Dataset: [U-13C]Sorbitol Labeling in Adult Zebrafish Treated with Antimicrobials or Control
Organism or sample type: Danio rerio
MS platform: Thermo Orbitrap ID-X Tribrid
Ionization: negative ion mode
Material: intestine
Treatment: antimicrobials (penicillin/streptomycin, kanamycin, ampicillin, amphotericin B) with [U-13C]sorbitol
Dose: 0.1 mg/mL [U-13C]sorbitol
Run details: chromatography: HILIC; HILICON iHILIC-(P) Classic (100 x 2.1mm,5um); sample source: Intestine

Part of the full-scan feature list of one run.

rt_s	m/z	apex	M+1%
81	255.196	5.5e3	-
81	880.605	4.9e3	-
81	848.543	4.6e3	-
82	881.518	1.9e4	60
82	374.201	1.6e4	-
82	281.258	9.9e3	-
82	740.523	8.3e3	-
82	243.160	8.2e3	-
82	822.565	7.3e3	-
82	907.534	7.3e3	53
82	304.159	6.4e3	-
82	448.216	5.2e3	-
82	221.154	7.3e4	-
82	220.146	2.9e4	-
82	235.170	2.7e4	18
82	241.180	9.2e3	-
82	73.295	8.6e3	-
82	313.148	7.1e3	-
82	776.524	6.9e3	-
83	236.105	1.1e5	12
83	316.122	3.1e4	-
83	529.320	3.0e4	-
83	806.498	2.9e4	52
83	621.401	2.2e4	29
83	555.273	1.9e4	-
83	766.539	1.7e4	63
83	224.165	1.6e4	-
83	736.492	1.6e4	46
83	269.139	1.6e4	-
83	788.545	1.5e4	50
83	738.508	1.5e4	43
83	742.539	1.4e4	-
83	810.529	1.4e4	44
83	714.507	1.1e4	-
83	750.543	1.0e4	62
83	587.359	1.0e4	-
83	792.548	9.4e3	-
83	112.052	9.3e3	-
83	863.563	8.4e3	-
83	859.532	8.0e3	-
